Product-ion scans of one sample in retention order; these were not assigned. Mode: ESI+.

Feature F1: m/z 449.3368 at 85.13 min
Ion m/z	RelativeIntensity
85.1116	148
99.0928	68
100.0429	122
141.1038	380
142.0814	322
179.0251	104
244.9997	81
289.2552	135
290.1938	354
291.1898	421
308.0912	194
309.2322	213
337.3771	72
389.2155	381
390.2006	77
391.2448	228
405.1769	68
408.3206	118
413.4391	64
431.4156	1000
432.2912	132
433.2039	141

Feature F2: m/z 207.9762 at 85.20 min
Ion m/z	RelativeIntensity
151.1224	10
166.0856	26
179.1253	7
190.1231	14
190.1586	16
204.0929	7
207.9761	1000

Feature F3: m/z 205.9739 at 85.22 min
Ion m/z	RelativeIntensity
95.0309	15
136.8892	18
143.0202	17
161.1258	18
197.2350	18
205.9740	1000

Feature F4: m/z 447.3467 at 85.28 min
Ion m/z	RelativeIntensity
83.1130	25
85.0569	225
99.0434	181
141.0779	818
148.9846	88
167.0651	25
287.8576	41
289.1383	1000
307.2172	341
429.3844	36
431.1718	51

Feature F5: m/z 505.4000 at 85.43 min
Ion m/z	RelativeIntensity
219.1880	61
235.2774	56
249.2099	56
282.9760	131
384.2775	57
417.2139	103
421.0295	179
429.4294	57
431.4227	73
445.3345	619
446.3207	76
447.3680	186
460.8006	64
463.2838	80
469.8205	62
478.4004	71
486.7917	91
487.5341	1000
488.4439	307
489.4442	56
496.9802	373
497.6086	86

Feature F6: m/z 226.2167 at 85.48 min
Ion m/z	RelativeIntensity
72.0800	184
86.1141	212
100.1252	164
125.9576	57
127.1491	40
141.1185	145
145.0185	47
148.1382	35
152.0461	64
156.1549	58
166.1607	1000
167.1648	367
168.1278	96
179.1400	30
180.0902	28
181.0990	71
182.1832	27
185.0122	131
193.1701	38
199.0884	31
208.1576	845
209.1229	232

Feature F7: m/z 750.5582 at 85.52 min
Ion m/z	RelativeIntensity
184.0349	708
361.4418	216
364.2951	386
365.3327	75
387.3110	246
390.4231	326
540.5546	64
554.8538	100
626.5858	1000
627.7630	114
648.8046	98
653.4815	139
659.0728	82
663.5598	103
685.1461	67
690.7404	154
692.7379	180
706.6523	113
707.6009	154
731.9088	135
732.8130	498
734.0382	188

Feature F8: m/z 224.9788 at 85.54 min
Ion m/z	RelativeIntensity
57.0875	43
81.0700	66
95.0869	40
111.0258	123
123.0231	61
124.1409	44
135.1649	79
136.9754	144
137.9304	75
161.1414	49
165.0971	166
167.1402	129
168.1797	75
179.0985	1000
182.0841	47
183.1791	148
183.9173	230
197.0705	79
197.8033	81
202.0509	56
207.1770	998
208.2037	139

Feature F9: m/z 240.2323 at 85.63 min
Ion m/z	RelativeIntensity
86.0606	225
98.0039	39
123.1598	32
155.0276	38
163.0398	54
169.1195	53
171.1687	45
173.0001	46
177.1066	53
179.2031	88
180.1349	526
180.9998	1000
181.9932	699
194.0970	65
196.1075	46
197.0090	57
198.0733	40
198.9597	39
206.1017	58
212.1931	75
222.2114	402
223.1464	182

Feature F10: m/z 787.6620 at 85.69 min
Ion m/z	RelativeIntensity
183.9664	1000
184.9828	67
524.4139	26
546.5891	22
552.7928	20
603.5877	24
664.7559	24
745.7845	25
753.7852	20
770.8652	126
771.6625	87

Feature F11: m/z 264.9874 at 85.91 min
Ion m/z	RelativeIntensity
207.0038	21
221.9929	82
222.9769	1000
223.9781	711
224.9789	293
247.9721	20
264.9868	727

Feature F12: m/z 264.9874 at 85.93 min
Ion m/z	RelativeIntensity
81.0892	52
123.0454	97
132.1149	405
133.1297	937
134.1411	173
136.0340	38
137.1390	93
145.1073	41
149.1164	128
150.1241	42
165.1473	58
177.1769	129
181.1062	230
185.2111	62
189.1153	42
191.1792	114
205.0700	112
219.2183	193
223.0923	72
246.2573	181
247.2374	1000
248.1196	59

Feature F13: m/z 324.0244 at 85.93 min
Ion m/z	RelativeIntensity
222.9767	191
264.0030	448
264.9870	1000

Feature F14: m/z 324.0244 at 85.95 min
Ion m/z	RelativeIntensity
156.9574	79
179.0714	196
179.9696	203
181.0472	66
205.1978	79
221.2451	151
235.1993	147
250.1669	130
257.1237	98
260.1747	59
263.1579	177
264.0923	929
265.0502	1000
266.0145	235
267.1173	98
268.2502	69
277.3484	92
281.2120	80
289.2711	159
294.8635	60
296.0581	105
307.2372	335

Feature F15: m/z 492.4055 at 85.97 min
Ion m/z	RelativeIntensity
247.0470	50
292.3126	46
308.2213	44
325.2731	51
327.3770	58
363.2821	67
369.2171	68
371.7138	49
405.2762	160
407.1017	140
432.3121	208
433.2571	203
434.3789	128
435.2772	65
436.4464	55
447.4558	435
448.4055	57
449.2386	66
474.4747	1000
475.4639	414
483.3397	230
484.5855	165

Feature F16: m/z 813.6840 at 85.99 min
Ion m/z	RelativeIntensity
183.9728	1000
571.6689	28
725.7783	22
728.6649	114
753.7039	137
754.6368	164
755.6461	90
756.8035	24
767.8139	35
770.2292	37
795.7540	220
796.6932	57

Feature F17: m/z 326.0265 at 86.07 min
Ion m/z	RelativeIntensity
161.1855	29
181.0553	59
200.1942	32
213.1095	27
227.2356	27
241.0298	36
248.1950	35
265.0485	28
266.0421	1000
267.0467	428
268.0527	85
268.9276	62
280.2439	33
281.2025	33
283.0182	80
284.1318	122
290.2080	87
297.3429	28
298.3125	53
307.3195	148
308.2646	274
309.2283	274

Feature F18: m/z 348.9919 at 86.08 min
Ion m/z	RelativeIntensity
146.9526	387
173.0938	365
179.0283	438
233.1452	280
250.1459	317
288.9837	1000

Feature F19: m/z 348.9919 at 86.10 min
Ion m/z	RelativeIntensity
97.0849	59
137.1056	149
165.9839	127
167.0101	58
176.9706	116
191.2205	144
193.1926	56
195.2479	76
225.0739	53
243.2917	56
251.2620	99
273.2202	94
275.1330	98
289.0467	271
291.0668	329
292.3496	112
312.3648	65
313.2592	77
330.3422	287
331.3283	1000
332.2559	107
340.2709	162

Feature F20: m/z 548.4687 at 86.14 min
Ion m/z	RelativeIntensity
123.1259	70
264.3024	72
285.1304	71
291.3629	68
306.2412	235
362.2270	89
417.4426	69
419.3703	144
434.9784	169
463.2835	112
469.4686	70
474.7834	279
475.4504	683
485.3722	146
488.2999	282
489.4102	435
490.3832	178
513.4067	166
530.4241	529
531.4745	1000
540.0595	297
540.7712	114

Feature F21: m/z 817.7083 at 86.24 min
Ion m/z	RelativeIntensity
183.9516	1000
185.0256	230
186.0004	81
297.2675	26
371.2635	28
582.0599	22
673.9742	32
677.5590	49
685.6941	26
686.5037	21
693.7428	25
757.7914	45
758.7770	90
799.7004	342
800.6592	102

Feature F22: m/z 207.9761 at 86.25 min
Ion m/z	RelativeIntensity
144.1046	7
150.8387	7
166.0866	27
166.1227	10
185.0983	8
189.1153	8
190.1228	18
190.1581	16
203.2424	9
204.9959	8
207.9763	1000

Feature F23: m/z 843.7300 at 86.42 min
Ion m/z	RelativeIntensity
183.9970	1000
229.1642	36
519.5809	28
539.2803	30
559.4135	38
587.7281	68
616.7706	37
639.6210	41
698.7112	33
713.8483	35
725.6279	28
755.7676	27
758.5526	63
783.8357	148
784.8350	49
785.6848	172
787.1868	28
800.7988	32
807.7642	47
825.8546	724
826.5669	64
829.5246	32

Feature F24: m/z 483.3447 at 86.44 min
Ion m/z	RelativeIntensity
227.2556	32
255.2452	21
283.2898	24
305.1171	21
329.2313	63
344.2852	21
395.1954	23
398.2607	57
399.1901	62
421.0512	21
423.3564	166
424.4028	47
425.2674	80
441.3506	29
447.4301	50
448.4280	23
451.4666	31
465.3954	299
466.3946	193
474.4199	27
475.0476	33
483.3477	1000

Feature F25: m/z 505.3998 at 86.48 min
Ion m/z	RelativeIntensity
150.1180	46
210.2130	44
228.1667	40
337.3381	94
395.2783	65
399.4412	61
417.4031	141
420.2627	112
421.3185	81
423.3347	61
431.4164	57
445.4128	288
446.4935	104
447.4263	281
459.4731	98
462.8897	43
486.8429	70
487.5963	1000
488.4924	473
489.2999	59
496.5816	398
497.5524	87

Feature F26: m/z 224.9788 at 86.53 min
Ion m/z	RelativeIntensity
105.0333	9
108.9040	5
138.0004	34
162.0003	15
164.9226	6
166.9573	117
166.9795	7
179.0269	34
183.1127	18
184.9685	9
196.9664	22
197.0372	6
207.1504	7
207.9755	7
224.9789	1000

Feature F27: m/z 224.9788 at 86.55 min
Ion m/z	RelativeIntensity
83.1020	55
97.1123	23
105.0251	75
126.0421	28
139.1519	101
140.9277	82
151.0399	30
152.1109	40
165.1957	179
169.1526	122
179.1242	896
182.1471	93
183.0942	206
184.0464	248
189.2088	24
197.1701	48
206.0940	37
207.1536	1000

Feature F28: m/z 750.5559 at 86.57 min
Ion m/z	RelativeIntensity
184.0334	810
185.0576	270
364.3100	533
387.3593	101
390.3484	587
525.5167	123
614.2984	128
626.7584	1000
634.4664	107
644.4464	114
665.1694	222
666.4987	98
668.3519	136
688.0129	117
689.9279	245
691.6973	177
692.7965	230
706.7782	250
712.6127	98
720.6661	118
732.7009	751
733.6564	301

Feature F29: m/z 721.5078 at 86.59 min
Ion m/z	RelativeIntensity
184.0689	441
450.3891	82
467.5101	78
469.5010	88
479.0755	78
548.4669	141
552.6738	80
595.5026	151
597.6312	144
598.7355	118
619.6025	106
621.5864	96
636.6620	185
661.6958	186
663.6087	101
668.4766	83
677.2057	108
685.6216	200
694.5869	94
703.6358	1000
704.5768	272
705.5349	106

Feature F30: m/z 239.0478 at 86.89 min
Ion m/z	RelativeIntensity
83.0604	21
95.0066	64
111.1123	21
112.9815	23
126.8633	38
133.0246	140
151.1205	31
162.9800	61
165.1064	42
177.0889	95
178.1512	34
178.9794	1000
180.2112	76
181.0234	102
193.2314	93
195.1936	47
196.0304	52
197.0671	254
211.1775	32
221.1786	575
222.0497	45

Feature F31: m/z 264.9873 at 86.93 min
Ion m/z	RelativeIntensity
207.0031	23
221.9927	85
222.9768	1000
223.9781	679
224.9788	278
247.9723	33
264.9868	714

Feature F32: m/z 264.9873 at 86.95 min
Ion m/z	RelativeIntensity
95.0352	74
105.0469	60
109.0261	98
132.0480	1000
133.1630	960
134.1664	170
137.1280	69
147.1592	101
164.9899	57
177.1628	83
181.0940	183
191.1301	121
195.1613	78
205.1883	269
207.0759	102
209.2092	76
219.1474	210
221.1345	85
222.9153	181
246.2716	122
247.2947	958
248.1786	119

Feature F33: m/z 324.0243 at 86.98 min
Ion m/z	RelativeIntensity
222.9768	193
264.0031	413
264.9872	1000

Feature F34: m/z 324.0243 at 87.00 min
Ion m/z	RelativeIntensity
121.0883	77
163.1460	60
164.0994	76
179.0978	218
180.0710	169
181.0452	158
198.2202	66
220.0983	59
235.2680	70
249.2549	60
263.9883	1000
265.0703	763
266.1264	189
279.2857	78
280.3434	64
289.3580	57
292.1943	103
295.1992	63
296.2487	70
305.2906	524
306.3288	884
307.3625	375

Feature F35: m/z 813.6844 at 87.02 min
Ion m/z	RelativeIntensity
183.9780	1000
533.6738	22
537.7347	21
545.7510	23
571.5515	35
585.8399	25
630.7308	30
712.8229	22
728.3942	33
729.0452	42
753.8854	75
754.7365	152
755.6744	55
760.7464	23
771.7219	45
794.8925	36
795.7924	429
796.8111	45

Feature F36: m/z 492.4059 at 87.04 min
Ion m/z	RelativeIntensity
270.3269	335
289.2168	91
322.2799	100
365.1577	83
391.2062	117
405.3094	172
407.3116	184
408.1162	78
411.2137	107
418.8803	116
429.3466	85
432.4979	185
434.5233	82
436.3652	93
446.5441	128
447.4925	828
448.2856	90
450.2577	77
456.3934	92
474.4565	1000
475.5294	434
483.7111	248

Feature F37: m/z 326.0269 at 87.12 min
Ion m/z	RelativeIntensity
109.1082	28
181.0462	20
251.1473	36
264.2047	36
265.1444	73
266.0593	1000
267.1166	531
268.1660	85
269.1871	73
279.2708	36
280.2550	21
281.3360	49
283.2389	26
284.2772	64
285.2630	22
291.3380	73
308.2812	426
309.2582	91

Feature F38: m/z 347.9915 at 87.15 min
Ion m/z	RelativeIntensity
95.0852	1000
112.0759	878
136.1126	545
156.0931	637
231.9979	760
235.2414	699
278.8155	520
297.0736	624
306.8749	612

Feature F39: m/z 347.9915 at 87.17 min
Ion m/z	RelativeIntensity
133.0314	74
151.0795	92
189.1903	75
191.1191	47
195.1761	166
233.0770	88
235.1092	69
263.1868	56
267.1165	58
279.1037	104
289.2232	150
291.1473	77
293.2837	49
305.2007	202
306.8537	171
313.2585	63
314.1840	56
315.3588	57
322.2956	46
331.2148	1000
332.2571	219
340.3682	114

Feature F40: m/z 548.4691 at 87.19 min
Ion m/z	RelativeIntensity
306.1326	179
361.7265	71
405.2624	101
418.3683	89
419.4030	79
453.1121	71
463.2899	105
467.2891	99
473.7828	107
475.3712	1000
485.9371	168
486.6683	108
488.3052	367
489.3652	510
490.4284	225
491.2329	115
505.3752	119
512.6605	68
529.9861	223
530.7104	438
531.5343	485
540.2518	469

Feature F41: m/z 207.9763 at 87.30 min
Ion m/z	RelativeIntensity
148.1116	17
166.0864	31
190.1231	15
207.9761	1000

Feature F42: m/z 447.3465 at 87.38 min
Ion m/z	RelativeIntensity
83.0759	20
85.0246	229
99.0534	169
141.0468	809
148.9474	84
287.7607	21
289.0968	1000
307.1940	353
429.4369	41
431.0772	40

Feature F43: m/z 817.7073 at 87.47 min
Ion m/z	RelativeIntensity
184.0134	1000
185.0452	245
186.0112	112
186.8356	21
612.8408	28
673.6791	25
685.7004	36
686.6398	47
757.6873	78
758.7401	33
799.9179	370
800.9224	44
808.6027	34

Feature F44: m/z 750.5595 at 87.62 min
Ion m/z	RelativeIntensity
175.1586	103
184.0430	674
185.1122	148
186.0937	117
361.3358	109
364.3354	485
387.3705	289
390.3886	297
392.3933	115
424.2618	146
479.5517	178
507.5743	90
509.4836	99
555.0471	167
626.7760	1000
660.3210	125
665.5656	234
690.5913	426
691.7127	170
707.1296	296
732.7439	655
733.9039	155

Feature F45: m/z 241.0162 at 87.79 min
Ion m/z	RelativeIntensity
86.0815	102
100.1044	69
125.0814	46
126.0484	27
137.1202	32
138.9173	20
143.1533	34
145.0921	21
163.0222	27
180.9751	1000
181.9774	739
183.0962	99
195.1141	46
196.0402	21
197.1121	71
199.1389	82
200.0104	49
223.1240	598
224.2379	75

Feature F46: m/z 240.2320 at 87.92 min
Ion m/z	RelativeIntensity
86.0334	128
133.0498	47
154.0929	26
155.1689	37
164.0809	30
165.1160	24
179.0782	22
180.0314	432
181.0359	1000
181.9950	690
182.8962	30
194.1612	29
195.2275	21
196.0176	38
198.1339	227
198.9388	47
200.0369	25
206.1586	24
222.1715	410
223.1661	373
235.1245	31

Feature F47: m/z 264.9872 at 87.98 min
Ion m/z	RelativeIntensity
132.1384	22
221.9929	76
222.9769	1000
223.9781	685
224.9789	249
247.9718	30
264.9868	686

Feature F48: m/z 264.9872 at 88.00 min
Ion m/z	RelativeIntensity
95.0819	62
132.0904	1000
133.1071	490
134.1553	109
139.0608	38
149.1482	37
152.0791	46
164.1279	40
165.1665	98
177.1800	91
181.1186	93
193.2319	77
204.2361	88
205.1122	125
206.2434	137
209.1886	45
222.1719	80
223.0367	43
229.2758	56
236.1807	38
247.2500	915
248.1746	61

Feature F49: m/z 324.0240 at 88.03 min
Ion m/z	RelativeIntensity
179.0270	22
222.9767	183
264.0031	437
264.9872	1000

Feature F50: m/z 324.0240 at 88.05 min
Ion m/z	RelativeIntensity
139.0366	44
151.1816	54
157.0219	47
179.0729	203
180.0664	145
210.0666	45
227.2542	80
235.0682	70
238.9496	92
240.2839	48
249.2340	55
261.1555	67
262.2203	73
263.9885	1000
265.0426	825
265.9702	302
278.0882	70
281.1825	44
282.2909	195
289.2674	108
306.1992	492
307.1402	266

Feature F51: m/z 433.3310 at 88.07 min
Ion m/z	RelativeIntensity
91.0533	39
98.9839	1000
118.0069	44
144.1414	42
149.0235	467
179.0265	104
199.1711	48
208.9530	283
210.9504	291
212.9448	64
414.3831	48

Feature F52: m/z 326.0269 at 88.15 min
Ion m/z	RelativeIntensity
222.9939	33
223.9782	58
224.9790	341
266.0056	421
266.9895	1000

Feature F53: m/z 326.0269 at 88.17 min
Ion m/z	RelativeIntensity
95.0187	31
110.9817	28
124.0197	27
127.1006	24
132.1703	35
181.2019	63
182.1018	31
202.0255	32
222.2436	36
223.1723	52
247.2458	27
265.3112	43
266.0035	1000
267.0038	416
268.1732	76
280.2396	26
281.1764	34
283.2507	36
284.1939	84
307.3119	185
308.3013	279
309.2583	203

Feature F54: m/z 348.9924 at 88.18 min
Ion m/z	RelativeIntensity
105.0872	349
109.1020	373
197.8467	306
207.9651	548
234.2151	358
288.9817	1000
331.2390	462
341.9014	280

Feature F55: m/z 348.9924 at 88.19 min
Ion m/z	RelativeIntensity
88.9997	94
165.1483	83
166.1137	94
179.0229	88
191.0856	126
197.1149	247
237.2597	78
251.2346	162
257.0960	139
264.1706	132
277.2790	144
289.2565	472
290.3387	83
291.2166	142
303.2892	195
305.3409	285
321.3844	124
322.0974	136
330.3399	183
331.3783	1000
332.1806	248
340.2946	290

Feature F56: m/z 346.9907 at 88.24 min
Ion m/z	RelativeIntensity
121.0120	241
131.0995	106
146.1484	192
151.1241	149
163.1919	91
207.1655	94
236.0476	92
239.0776	133
259.2466	279
260.9041	153
267.8554	95
269.0647	143
287.1290	329
289.0371	115
290.8910	93
303.3437	255
305.8218	121
311.2532	210
319.9481	73
328.2316	92
329.2537	1000
330.3218	383

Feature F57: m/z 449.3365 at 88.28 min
Ion m/z	RelativeIntensity
85.0521	299
99.0652	157
99.9917	102
141.1022	408
142.1328	400
143.1083	84
149.9947	86
267.0341	106
289.1725	184
290.1245	526
291.1665	419
308.2192	127
309.2745	186
364.0723	97
376.9528	118
389.2285	272
390.2467	113
391.2755	433
407.3005	98
431.3965	1000
432.3831	251
441.1787	120

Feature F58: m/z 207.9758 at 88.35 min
Ion m/z	RelativeIntensity
90.0913	9
166.0867	21
185.9161	8
190.1227	20
207.9762	1000

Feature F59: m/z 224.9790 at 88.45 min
Ion m/z	RelativeIntensity
108.9038	6
138.0005	26
162.0007	11
164.9227	8
166.9574	127
166.9785	8
179.0270	37
183.1127	15
184.9678	7
196.9663	14
197.0383	7
207.9751	6
224.9789	1000

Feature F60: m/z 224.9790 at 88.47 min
Ion m/z	RelativeIntensity
81.0639	24
107.0628	34
123.1076	215
123.8358	27
125.1088	44
127.0653	50
135.1251	30
137.1100	80
141.1323	60
147.0283	21
153.0294	97
165.0593	176
166.0709	70
168.1584	145
169.0404	27
179.0038	1000
183.1159	382
184.0574	257
189.1638	78
197.0946	207
207.1595	955
208.2167	273

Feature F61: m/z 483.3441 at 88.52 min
Ion m/z	RelativeIntensity
301.2954	146
327.2253	80
329.3176	126
343.1957	73
344.2917	72
396.3779	81
398.1042	207
399.1603	140
401.2079	87
403.2038	149
415.4756	108
423.3495	344
424.1847	141
425.2363	272
439.2762	78
447.4585	93
451.4592	72
453.2798	142
462.1378	72
465.3618	1000
466.4510	772
475.1892	637

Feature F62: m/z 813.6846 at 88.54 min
Ion m/z	RelativeIntensity
183.9633	1000
529.3644	21
557.6141	36
559.6253	23
563.6459	22
571.4709	25
639.6658	21
672.6625	21
728.6017	45
753.6010	107
754.5585	177
755.6472	68
756.9181	34
769.8648	32
778.6383	22
795.7291	277
796.7504	50

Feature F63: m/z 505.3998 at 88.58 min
Ion m/z	RelativeIntensity
177.1802	63
375.2608	81
384.3164	115
386.4757	76
391.3358	57
401.2182	57
405.4678	89
417.3359	67
420.1000	204
423.3114	56
445.4137	503
446.6780	243
447.3953	164
452.0571	72
461.8895	62
463.2639	91
469.3479	160
477.6604	56
487.4037	1000
488.3887	235
489.2570	61
497.0181	347

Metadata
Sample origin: Homo sapiens
Mass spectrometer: LTQ Orbitrap Velos
Run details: time: 24 h; treatment: icMERS-CoV infection; method: lipidomics LC-MS/MS, positive mode, HSS T3, LTQ Orbitrap Velos; material: primary lung fibroblasts
Project: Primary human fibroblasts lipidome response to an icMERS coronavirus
